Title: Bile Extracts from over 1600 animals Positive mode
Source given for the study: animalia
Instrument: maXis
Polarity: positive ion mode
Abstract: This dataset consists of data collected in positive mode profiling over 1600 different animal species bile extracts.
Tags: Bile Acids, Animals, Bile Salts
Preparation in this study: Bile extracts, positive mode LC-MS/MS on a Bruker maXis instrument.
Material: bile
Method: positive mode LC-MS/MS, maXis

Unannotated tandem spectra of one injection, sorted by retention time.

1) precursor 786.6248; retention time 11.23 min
148.9848 / 42 | 158.9655 / 40 | 184.0339 / 38 | 184.0689 / 348 | 187.0340 / 59 | 198.9787 / 80 | 226.9445 / 89 | 243.9382 / 44 | 718.4261 / 46 | 718.4893 / 52
718.6332 / 999 | 719.6376 / 438 | 720.5714 / 57 | 720.6166 / 84 | 720.6540 / 99 | 740.5754 / 50 | 741.6169 / 36 | 783.7053 / 62

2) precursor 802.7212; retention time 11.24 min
158.9648 / 58 | 226.9475 / 155 | 243.9368 / 42 | 301.1032 / 45 | 301.1343 / 146 | 413.1772 / 80 | 413.2614 / 999 | 413.3907 / 44 | 414.2150 / 51 | 414.2647 / 138
415.2856 / 55 | 454.2751 / 51 | 560.4939 / 53 | 561.4642 / 54 | 639.5526 / 48 | 736.6332 / 54 | 737.5883 / 46 | 802.7245 / 694

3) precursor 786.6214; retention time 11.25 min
135.0044 / 27 | 184.0752 / 199 | 185.0624 / 25 | 185.0801 / 30 | 198.9702 / 56 | 226.9501 / 49 | 243.9449 / 36 | 310.9984 / 35 | 600.5051 / 41 | 718.4722 / 63
718.6348 / 999 | 719.6364 / 449 | 720.5794 / 71 | 720.6326 / 131 | 740.4690 / 26 | 740.5324 / 28 | 783.5167 / 25 | 783.5679 / 27

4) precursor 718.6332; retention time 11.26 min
187.0093 / 371 | 187.0375 / 999 | 189.0371 / 195 | 226.9566 / 407 | 243.9403 / 223 | 244.9612 / 200 | 309.2107 / 192 | 327.2134 / 187 | 379.0686 / 172 | 715.5900 / 333
716.6171 / 282 | 716.6761 / 192

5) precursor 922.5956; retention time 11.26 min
158.9309 / 69 | 158.9629 / 713 | 159.9755 / 85 | 226.9496 / 999 | 251.0549 / 56 | 362.9057 / 55 | 397.2364 / 54 | 447.1020 / 50 | 515.8880 / 50 | 718.6282 / 417
719.5792 / 51 | 719.6461 / 107 | 720.6609 / 65 | 789.7300 / 56 | 850.6820 / 57 | 851.6768 / 77 | 852.6868 / 167

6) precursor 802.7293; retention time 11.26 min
135.0002 / 69 | 158.9604 / 48 | 184.0784 / 63 | 193.1218 / 37 | 226.9501 / 100 | 301.1171 / 38 | 301.1425 / 118 | 312.0318 / 34 | 413.1200 / 36 | 413.1623 / 45
413.2643 / 999 | 414.2678 / 230 | 560.4719 / 54 | 560.5057 / 88 | 561.5056 / 35 | 601.5189 / 38 | 736.6384 / 59 | 737.6535 / 37

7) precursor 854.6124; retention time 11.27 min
158.9552 / 31 | 159.9704 / 31 | 217.0789 / 30 | 362.9214 / 37 | 718.5109 / 42 | 718.6316 / 999 | 719.5089 / 42 | 719.5782 / 165 | 719.6333 / 468 | 719.7612 / 39
720.6418 / 164 | 787.3942 / 30 | 788.7093 / 52 | 789.6851 / 35 | 797.5197 / 34 | 850.6702 / 104 | 851.6733 / 123 | 852.6957 / 78

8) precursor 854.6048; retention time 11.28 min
146.9711 / 35 | 158.9628 / 28 | 226.9420 / 45 | 263.9634 / 31 | 311.9356 / 44 | 718.4557 / 40 | 718.5121 / 73 | 718.6292 / 999 | 719.4683 / 34 | 719.5862 / 129
719.6360 / 353 | 720.4996 / 27 | 720.5927 / 60 | 720.6362 / 178 | 850.6819 / 57 | 851.6541 / 48 | 851.6966 / 56 | 852.6865 / 98

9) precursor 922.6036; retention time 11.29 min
158.9085 / 55 | 158.9632 / 842 | 226.9523 / 999 | 270.9672 / 60 | 296.9197 / 40 | 686.6840 / 38 | 718.5866 / 131 | 718.6252 / 156 | 719.6140 / 61 | 741.5820 / 48
789.6263 / 38 | 850.6525 / 74 | 851.6252 / 86 | 851.6748 / 117 | 852.6862 / 60 | 919.6872 / 47 | 920.6774 / 47 | 920.7466 / 43

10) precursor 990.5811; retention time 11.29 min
158.9641 / 300 | 226.9010 / 35 | 226.9504 / 999 | 294.9384 / 177 | 362.8982 / 46 | 413.2666 / 51 | 601.4904 / 31 | 601.5182 / 47 | 602.5341 / 38 | 718.5157 / 41
718.6423 / 162 | 719.6423 / 82 | 783.5958 / 32 | 850.6502 / 33 | 851.6542 / 33 | 852.6280 / 45 | 852.6914 / 45 | 987.7485 / 42

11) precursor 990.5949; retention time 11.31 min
158.9661 / 355 | 226.9511 / 999 | 227.9445 / 37 | 229.0094 / 30 | 294.9297 / 63 | 380.9734 / 37 | 601.5050 / 36 | 631.5586 / 31 | 718.5174 / 70 | 718.6302 / 152
719.6198 / 71 | 726.5739 / 38 | 788.7170 / 40 | 850.6694 / 41 | 851.6393 / 36 | 852.6847 / 73 | 988.7949 / 38

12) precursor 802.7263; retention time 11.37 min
135.0020 / 60 | 184.0675 / 45 | 226.9502 / 116 | 256.9619 / 46 | 301.0962 / 49 | 301.1403 / 184 | 413.2600 / 945 | 414.2734 / 274 | 560.4788 / 70 | 623.4412 / 37
670.5458 / 39 | 732.6101 / 60 | 732.6669 / 56 | 768.6674 / 38 | 799.6882 / 42 | 800.7365 / 42 | 800.7787 / 38 | 802.7311 / 999

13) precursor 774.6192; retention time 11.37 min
146.9758 / 61 | 158.9559 / 43 | 184.0712 / 53 | 226.9493 / 256 | 264.2658 / 52 | 331.2179 / 82 | 362.9160 / 79 | 365.2307 / 309 | 430.9277 / 53 | 704.5961 / 66
706.5131 / 135 | 706.6363 / 999 | 707.6400 / 438 | 708.6319 / 120 | 709.6741 / 44 | 728.6071 / 54 | 729.6480 / 42 | 774.6082 / 125

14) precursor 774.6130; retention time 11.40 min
158.9487 / 26 | 184.0736 / 34 | 226.9491 / 265 | 294.9427 / 32 | 331.2201 / 30 | 365.2290 / 272 | 366.2287 / 60 | 706.6247 / 999 | 707.4475 / 31 | 707.5087 / 36
707.5574 / 76 | 707.6317 / 432 | 708.5583 / 47 | 708.6354 / 143 | 728.5648 / 29 | 728.6175 / 61 | 771.6850 / 37 | 774.6149 / 96

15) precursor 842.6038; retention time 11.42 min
158.9537 / 40 | 200.9531 / 47 | 201.1658 / 38 | 226.9528 / 274 | 250.1818 / 35 | 362.9140 / 41 | 365.2055 / 46 | 365.2397 / 70 | 504.0709 / 34 | 706.4603 / 51
706.5135 / 182 | 706.6318 / 999 | 707.4292 / 44 | 707.4948 / 33 | 707.6282 / 484 | 708.6303 / 217 | 773.5926 / 56 | 840.7412 / 38

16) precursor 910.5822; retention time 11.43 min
158.9638 / 789 | 200.9508 / 53 | 226.9491 / 999 | 294.9346 / 44 | 365.2198 / 41 | 430.9023 / 92 | 498.8846 / 38 | 502.9510 / 36 | 562.4518 / 43 | 636.5051 / 39
706.6188 / 174 | 707.5191 / 36 | 707.6339 / 132 | 708.6533 / 45 | 838.6944 / 47 | 907.7244 / 55 | 908.7045 / 59

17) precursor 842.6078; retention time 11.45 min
158.9640 / 45 | 226.9494 / 238 | 233.1292 / 35 | 362.9256 / 56 | 365.2255 / 49 | 568.8922 / 28 | 706.4390 / 35 | 706.6266 / 999 | 707.6252 / 391 | 708.6168 / 116
710.6345 / 25 | 773.5735 / 30 | 773.6144 / 53 | 810.7136 / 25 | 839.6857 / 41 | 839.7693 / 30 | 840.6439 / 30 | 840.7564 / 26

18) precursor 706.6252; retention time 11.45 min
98.9810 / 66 | 158.9594 / 111 | 184.0378 / 63 | 184.0707 / 591 | 185.0722 / 114 | 200.9386 / 51 | 200.9569 / 69 | 225.0427 / 51 | 226.8808 / 62 | 226.9512 / 470
244.9626 / 68 | 539.3407 / 54 | 663.4667 / 51 | 667.6110 / 53 | 703.6169 / 62 | 703.6476 / 71 | 706.6307 / 999

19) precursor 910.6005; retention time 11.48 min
158.9639 / 654 | 213.0039 / 40 | 226.9481 / 999 | 227.9401 / 51 | 294.9320 / 55 | 362.9375 / 77 | 430.8991 / 52 | 636.4227 / 40 | 671.6153 / 63 | 706.6387 / 175
707.5387 / 65 | 707.6348 / 140 | 708.6133 / 41 | 728.5808 / 68 | 728.6445 / 52 | 773.5867 / 48 | 908.7155 / 45

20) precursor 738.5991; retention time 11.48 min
151.1415 / 61 | 158.9651 / 92 | 203.0174 / 55 | 226.9201 / 64 | 226.9501 / 115 | 257.9919 / 54 | 301.1430 / 72 | 333.2032 / 245 | 367.2441 / 90 | 368.2476 / 70
413.2680 / 159 | 604.5727 / 70 | 670.4955 / 119 | 670.6074 / 999 | 671.6083 / 409 | 672.5821 / 166 | 735.5925 / 66 | 736.5903 / 60

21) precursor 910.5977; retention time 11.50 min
158.9660 / 653 | 166.0800 / 54 | 226.9524 / 999 | 255.9235 / 44 | 294.2525 / 52 | 362.9281 / 150 | 430.9223 / 87 | 498.9220 / 49 | 669.9834 / 43 | 679.5416 / 43
706.4934 / 43 | 706.6183 / 151 | 707.6321 / 182 | 708.6333 / 70 | 740.6559 / 43 | 773.6087 / 96 | 774.6223 / 71 | 907.7253 / 46

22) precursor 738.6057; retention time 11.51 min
135.0043 / 46 | 158.9612 / 118 | 226.9242 / 50 | 226.9493 / 67 | 329.1623 / 74 | 333.2037 / 165 | 367.2454 / 59 | 413.2547 / 75 | 414.2580 / 53 | 452.4467 / 42
604.5706 / 45 | 670.4592 / 65 | 670.6132 / 999 | 671.6089 / 292 | 672.6172 / 110 | 674.6022 / 48 | 735.6123 / 113 | 736.6040 / 114

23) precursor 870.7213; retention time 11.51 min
137.1061 / 61 | 158.9685 / 163 | 181.0918 / 69 | 226.9509 / 294 | 261.1380 / 61 | 362.9143 / 69 | 670.5849 / 71 | 732.6613 / 63 | 802.5552 / 69 | 802.7321 / 999
803.6992 / 303 | 803.7415 / 472 | 804.7291 / 110 | 867.7206 / 63 | 868.5585 / 56 | 868.6534 / 133 | 868.7119 / 120 | 868.7870 / 71

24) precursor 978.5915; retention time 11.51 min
133.0883 / 35 | 158.9650 / 354 | 200.9619 / 32 | 226.9531 / 999 | 294.9368 / 147 | 296.9499 / 32 | 430.9156 / 94 | 437.1983 / 33 | 523.3842 / 32 | 706.6386 / 154
707.5902 / 52 | 707.6378 / 83 | 708.6534 / 43 | 775.6094 / 31 | 843.5198 / 34

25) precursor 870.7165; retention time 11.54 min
158.9661 / 100 | 226.9547 / 300 | 560.5119 / 61 | 719.6563 / 73 | 733.6553 / 84 | 802.5227 / 134 | 802.6331 / 257 | 802.7275 / 999 | 803.6331 / 164 | 803.7001 / 373
803.7411 / 440 | 804.7314 / 94 | 805.7366 / 75 | 866.7131 / 73 | 867.7345 / 61 | 868.6246 / 63 | 868.7046 / 137 | 868.7914 / 66

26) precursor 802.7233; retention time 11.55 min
158.9692 / 16 | 184.0758 / 34 | 189.0153 / 28 | 226.9507 / 53 | 301.1335 / 31 | 413.2621 / 415 | 414.1746 / 13 | 414.2665 / 115 | 415.2629 / 19 | 560.5035 / 80
561.4520 / 16 | 561.4982 / 31 | 670.6049 / 76 | 732.6489 / 30 | 798.7162 / 18 | 799.6993 / 19 | 799.7401 / 21 | 802.7234 / 999

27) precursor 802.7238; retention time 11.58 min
135.0035 / 16 | 158.9671 / 16 | 189.0161 / 15 | 226.9564 / 42 | 243.9263 / 13 | 294.9376 / 19 | 301.1371 / 59 | 413.2640 / 279 | 414.2587 / 60 | 415.2789 / 24
460.8617 / 13 | 560.4948 / 85 | 561.4637 / 13 | 561.5109 / 30 | 575.5118 / 14 | 670.6160 / 41 | 800.7569 / 12 | 802.7246 / 999

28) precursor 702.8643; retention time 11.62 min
158.9634 / 267 | 184.0730 / 621 | 185.0741 / 50 | 204.1369 / 47 | 226.9493 / 999 | 294.9429 / 120 | 317.1861 / 65 | 317.2121 / 50 | 318.2016 / 74 | 362.9279 / 114
634.4366 / 58 | 635.4390 / 65 | 699.6027 / 50 | 699.6603 / 71 | 699.7126 / 77 | 700.5765 / 62 | 700.6478 / 98 | 700.7301 / 108

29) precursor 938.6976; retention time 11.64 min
158.9659 / 229 | 226.9518 / 455 | 287.2115 / 59 | 294.9412 / 116 | 325.2003 / 59 | 413.2218 / 56 | 498.8988 / 68 | 560.4637 / 96 | 802.4949 / 77 | 802.6083 / 170
802.7242 / 999 | 803.7137 / 314 | 804.7035 / 68 | 804.7554 / 118 | 805.7148 / 91 | 868.6765 / 63 | 868.7178 / 95 | 935.7248 / 111

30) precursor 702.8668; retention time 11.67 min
158.9635 / 367 | 184.0703 / 444 | 226.9063 / 65 | 226.9506 / 999 | 294.9374 / 52 | 333.2118 / 34 | 362.9226 / 111 | 430.9026 / 31 | 634.3623 / 33 | 634.4344 / 81
635.4439 / 34 | 699.5944 / 34 | 699.7283 / 52 | 700.5692 / 35 | 700.6046 / 49 | 700.6603 / 46 | 700.7055 / 44 | 700.7465 / 46

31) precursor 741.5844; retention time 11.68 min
200.9468 / 70 | 226.9523 / 125 | 227.9400 / 51 | 265.9449 / 118 | 270.9808 / 51 | 301.1286 / 49 | 333.2045 / 999 | 334.2026 / 152 | 335.2089 / 49 | 336.9231 / 85
349.2396 / 49 | 413.2303 / 56 | 413.2733 / 200 | 414.2751 / 97 | 670.6238 / 230 | 671.5579 / 107 | 671.6150 / 130 | 672.6299 / 65

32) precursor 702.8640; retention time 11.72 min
158.9234 / 26 | 158.9641 / 241 | 184.0722 / 423 | 226.9512 / 999 | 226.9928 / 39 | 227.9405 / 46 | 294.9371 / 119 | 318.2030 / 29 | 362.8575 / 30 | 362.9193 / 114
634.3821 / 64 | 635.4386 / 38 | 636.4346 / 25 | 699.5737 / 28 | 699.7059 / 29 | 700.6127 / 36 | 700.6520 / 56 | 700.7142 / 35

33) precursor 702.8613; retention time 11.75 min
98.9867 / 24 | 158.9633 / 310 | 162.0126 / 27 | 184.0749 / 430 | 226.9512 / 999 | 227.9639 / 50 | 228.9589 / 40 | 294.9405 / 66 | 362.9239 / 53 | 430.9124 / 22
634.3800 / 27 | 634.4437 / 54 | 635.4012 / 25 | 635.4559 / 28 | 699.7069 / 26 | 700.5272 / 28 | 700.6257 / 52 | 700.7324 / 116

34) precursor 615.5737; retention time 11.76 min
176.0603 / 725 | 227.0908 / 676 | 413.2732 / 657 | 613.5703 / 999

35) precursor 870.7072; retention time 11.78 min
146.9805 / 76 | 158.9643 / 107 | 226.9126 / 71 | 226.9452 / 376 | 270.9890 / 71 | 593.2494 / 117 | 593.2952 / 107 | 732.5441 / 120 | 732.6205 / 260 | 732.6501 / 315
733.6621 / 227 | 802.7229 / 999 | 803.7354 / 365 | 804.7219 / 130 | 866.6352 / 70 | 867.7065 / 79 | 868.6686 / 126 | 868.7485 / 68

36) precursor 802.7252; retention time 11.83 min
129.9866 / 52 | 189.0103 / 42 | 226.9464 / 87 | 301.1371 / 106 | 362.9198 / 44 | 413.1808 / 73 | 413.2632 / 720 | 414.2682 / 197 | 560.4621 / 43 | 560.4994 / 45
670.5241 / 35 | 670.6120 / 42 | 732.6460 / 554 | 733.5509 / 66 | 733.6509 / 278 | 734.6512 / 62 | 754.5889 / 45 | 802.7227 / 999

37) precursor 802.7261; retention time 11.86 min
189.0011 / 39 | 226.9499 / 250 | 301.1318 / 84 | 413.2648 / 999 | 414.2665 / 179 | 415.2768 / 53 | 560.4932 / 119 | 561.5140 / 57 | 732.6467 / 751 | 733.5968 / 208
733.6410 / 335 | 734.5688 / 54 | 734.6321 / 86 | 747.4977 / 49 | 755.6274 / 43 | 799.6674 / 48 | 799.7152 / 41 | 802.7260 / 993

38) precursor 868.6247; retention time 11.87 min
158.9654 / 53 | 197.0674 / 52 | 226.9482 / 308 | 294.9408 / 57 | 312.0424 / 48 | 362.9326 / 49 | 592.2615 / 48 | 732.6429 / 999 | 733.6494 / 582 | 734.5800 / 48
734.6487 / 181 | 802.7173 / 501 | 803.6373 / 65 | 803.7302 / 215 | 865.5935 / 59 | 865.6923 / 73 | 865.7821 / 48 | 866.6994 / 185

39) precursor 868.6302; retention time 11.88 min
221.1520 / 49 | 226.9538 / 245 | 430.9228 / 47 | 732.2815 / 51 | 732.6461 / 999 | 733.5756 / 132 | 733.6464 / 496 | 734.6498 / 107 | 795.6790 / 49 | 802.7125 / 281
803.6201 / 89 | 803.7430 / 184 | 804.7640 / 49 | 865.7269 / 82 | 865.8041 / 66 | 866.7151 / 104 | 866.8096 / 48 | 868.6242 / 77

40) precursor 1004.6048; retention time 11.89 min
158.9615 / 245 | 226.8952 / 117 | 226.9522 / 999 | 227.9496 / 75 | 228.9581 / 65 | 294.9257 / 73 | 294.9418 / 112 | 344.2931 / 46 | 362.8915 / 89 | 430.8966 / 44
732.6089 / 72 | 732.6500 / 142 | 733.6271 / 75 | 802.7326 / 150 | 803.7294 / 48 | 864.7147 / 77 | 865.7032 / 58 | 866.6895 / 70

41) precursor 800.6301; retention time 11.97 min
158.9582 / 65 | 184.0786 / 87 | 226.9495 / 346 | 301.1093 / 102 | 301.1384 / 232 | 323.2485 / 68 | 324.8920 / 65 | 413.1895 / 89 | 413.2636 / 965 | 414.2692 / 254
560.4966 / 70 | 560.5275 / 68 | 732.6503 / 999 | 733.6443 / 449 | 734.6767 / 108 | 797.6978 / 77 | 798.6796 / 62 | 798.7350 / 62

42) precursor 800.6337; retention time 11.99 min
134.9928 / 37 | 189.0115 / 53 | 226.9552 / 189 | 301.1296 / 101 | 362.9310 / 59 | 413.2598 / 999 | 414.2701 / 158 | 560.4970 / 68 | 614.5363 / 33 | 732.4329 / 42
732.5226 / 39 | 732.6514 / 391 | 733.5869 / 68 | 733.6537 / 207 | 734.6557 / 95 | 754.5648 / 43 | 797.7419 / 52 | 798.7283 / 84

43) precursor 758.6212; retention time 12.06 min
184.0759 / 560 | 185.0776 / 69 | 200.9537 / 93 | 216.9214 / 257 | 226.9517 / 287 | 329.1999 / 102 | 420.8852 / 87 | 460.3691 / 67 | 688.5632 / 82 | 688.6277 / 189
689.6385 / 126 | 690.5183 / 88 | 690.6395 / 999 | 691.5384 / 82 | 691.6377 / 442 | 692.6227 / 126 | 755.3542 / 73 | 756.6855 / 120

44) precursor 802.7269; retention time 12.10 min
158.9684 / 72 | 170.9936 / 34 | 184.0746 / 88 | 226.9503 / 340 | 294.9469 / 62 | 301.1281 / 96 | 362.9361 / 71 | 413.2611 / 999 | 414.2647 / 358 | 498.8978 / 41
623.5013 / 59 | 732.5646 / 33 | 732.6319 / 89 | 733.6054 / 43 | 733.6433 / 61 | 734.6132 / 51 | 747.4929 / 34 | 802.7169 / 397

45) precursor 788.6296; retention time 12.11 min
134.9975 / 51 | 158.9617 / 70 | 175.9527 / 54 | 184.0733 / 999 | 187.0280 / 61 | 198.9704 / 196 | 226.9205 / 150 | 226.9514 / 474 | 227.9485 / 54 | 243.9405 / 112
399.2519 / 53 | 400.9596 / 54 | 447.8968 / 50 | 720.5531 / 96 | 720.6404 / 492 | 721.6063 / 127 | 721.6447 / 230 | 786.3776 / 61

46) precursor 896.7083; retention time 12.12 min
158.9640 / 204 | 200.9495 / 229 | 216.9250 / 243 | 218.9191 / 84 | 226.9483 / 999 | 243.9252 / 63 | 270.9681 / 115 | 294.9409 / 71 | 336.9091 / 73 | 352.8817 / 134
353.9211 / 66 | 362.9233 / 114 | 420.8842 / 85 | 421.8989 / 109 | 422.8778 / 91 | 430.9217 / 67 | 518.3687 / 62 | 896.7167 / 531

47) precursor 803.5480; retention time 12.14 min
107.9710 / 70 | 146.9769 / 189 | 158.9618 / 172 | 184.0714 / 140 | 200.9481 / 130 | 226.9520 / 559 | 243.9102 / 73 | 243.9378 / 64 | 260.9340 / 82 | 294.9395 / 90
301.1385 / 228 | 362.9230 / 117 | 379.9125 / 62 | 413.1788 / 78 | 413.2617 / 999 | 414.2636 / 243 | 415.2746 / 140 | 732.6476 / 92

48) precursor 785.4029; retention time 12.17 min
125.0024 / 25 | 146.9822 / 84 | 158.9605 / 38 | 184.0736 / 999 | 185.0792 / 46 | 198.9741 / 313 | 200.9607 / 40 | 216.9855 / 46 | 226.9502 / 120 | 243.9456 / 58
378.9177 / 33 | 407.1958 / 25 | 515.2365 / 27 | 542.4909 / 27 | 599.4987 / 51 | 720.6428 / 46 | 782.5683 / 25 | 785.3965 / 133

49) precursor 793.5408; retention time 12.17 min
146.9836 / 334 | 184.0733 / 624 | 185.0776 / 120 | 198.9753 / 134 | 200.9529 / 126 | 216.9229 / 129 | 216.9766 / 192 | 226.9542 / 386 | 542.4958 / 999 | 543.4413 / 102
543.4906 / 364 | 666.4794 / 721 | 667.4392 / 195 | 667.4746 / 305 | 725.4683 / 121 | 725.5575 / 540 | 726.5596 / 226 | 727.5591 / 119

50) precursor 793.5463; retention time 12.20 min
146.9821 / 340 | 158.9670 / 77 | 184.0717 / 459 | 185.0764 / 83 | 198.9760 / 135 | 200.9490 / 134 | 216.9911 / 138 | 226.9535 / 278 | 542.3996 / 116 | 542.4872 / 981
543.4534 / 132 | 543.4963 / 351 | 591.5296 / 82 | 613.5138 / 83 | 666.4780 / 999 | 667.4873 / 405 | 725.5558 / 762 | 726.5574 / 310

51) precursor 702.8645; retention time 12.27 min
158.9647 / 211 | 184.0732 / 965 | 185.0772 / 65 | 200.9522 / 30 | 226.9507 / 999 | 227.9550 / 51 | 294.9353 / 23 | 362.9259 / 100 | 430.9135 / 49

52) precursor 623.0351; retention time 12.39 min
184.0635 / 82 | 287.9465 / 93 | 289.9442 / 109 | 331.9552 / 127 | 351.9655 / 79 | 354.9468 / 77 | 393.9657 / 213 | 413.9793 / 192 | 415.9775 / 216 | 455.9869 / 175
457.9836 / 80 | 475.9792 / 177 | 477.9871 / 458 | 478.9872 / 89 | 540.0079 / 999 | 541.0059 / 151 | 558.0190 / 226 | 623.0283 / 807

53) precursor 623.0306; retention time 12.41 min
289.9440 / 101 | 290.9323 / 81 | 331.9543 / 129 | 353.9599 / 88 | 373.9641 / 120 | 393.9699 / 191 | 413.9843 / 97 | 415.9706 / 76 | 455.9834 / 201 | 457.9927 / 57
475.9492 / 80 | 475.9973 / 146 | 477.9036 / 54 | 477.9881 / 368 | 540.0021 / 850 | 541.0001 / 175 | 558.0198 / 291 | 623.0288 / 999

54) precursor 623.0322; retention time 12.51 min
245.9351 / 57 | 289.9436 / 70 | 290.9297 / 58 | 291.9421 / 55 | 331.9498 / 131 | 351.9529 / 111 | 373.9703 / 77 | 393.9702 / 225 | 395.9587 / 54 | 413.9764 / 173
415.9673 / 135 | 455.9830 / 233 | 475.9957 / 250 | 477.9910 / 374 | 540.0078 / 943 | 541.0048 / 96 | 558.0150 / 420 | 623.0327 / 999

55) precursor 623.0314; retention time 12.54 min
125.9910 / 58 | 289.9437 / 105 | 331.9523 / 118 | 351.9608 / 87 | 353.9552 / 60 | 373.9573 / 67 | 393.9720 / 233 | 413.9797 / 171 | 415.9710 / 148 | 455.9861 / 251
457.9855 / 79 | 475.9951 / 247 | 477.9909 / 463 | 540.0071 / 963 | 541.0071 / 117 | 558.0174 / 293 | 559.0283 / 55 | 623.0344 / 999

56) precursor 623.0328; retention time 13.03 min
289.9381 / 81 | 290.9271 / 51 | 331.9554 / 128 | 333.9515 / 58 | 351.9597 / 103 | 353.9571 / 50 | 393.9715 / 216 | 413.9771 / 164 | 415.9719 / 145 | 455.9885 / 203
457.9769 / 86 | 475.9947 / 213 | 477.9883 / 376 | 478.9887 / 62 | 540.0054 / 999 | 541.0067 / 120 | 558.0157 / 305 | 623.0312 / 943

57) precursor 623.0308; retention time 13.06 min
289.9433 / 67 | 291.9360 / 61 | 331.9550 / 135 | 351.9582 / 87 | 353.9572 / 62 | 373.9595 / 61 | 393.9685 / 254 | 413.9750 / 140 | 415.9756 / 141 | 455.9885 / 210
457.9843 / 61 | 475.9941 / 215 | 477.9885 / 414 | 478.9831 / 55 | 540.0052 / 979 | 541.0078 / 122 | 558.0159 / 360 | 623.0317 / 999

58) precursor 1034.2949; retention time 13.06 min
301.1395 / 101 | 302.1514 / 27 | 413.1676 / 37 | 413.2643 / 999 | 414.2253 / 101 | 414.2674 / 274 | 415.2676 / 45 | 454.2903 / 22 | 644.0189 / 64

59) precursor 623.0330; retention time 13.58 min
289.9409 / 69 | 331.9532 / 105 | 351.9597 / 85 | 353.9538 / 50 | 393.9700 / 224 | 395.9692 / 57 | 413.9730 / 113 | 415.9700 / 150 | 455.9848 / 202 | 457.9789 / 66
475.9946 / 202 | 477.9877 / 357 | 478.9869 / 49 | 540.0071 / 951 | 541.0098 / 132 | 558.0177 / 304 | 559.0225 / 48 | 623.0317 / 999

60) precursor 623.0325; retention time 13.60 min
269.9393 / 57 | 289.9406 / 85 | 331.9522 / 145 | 351.9589 / 121 | 353.9568 / 69 | 393.9681 / 223 | 395.9643 / 52 | 413.9747 / 147 | 415.9701 / 145 | 455.9847 / 194
457.9869 / 67 | 475.9931 / 226 | 477.9886 / 409 | 478.9810 / 61 | 540.0054 / 999 | 541.0056 / 123 | 558.0137 / 360 | 623.0328 / 905
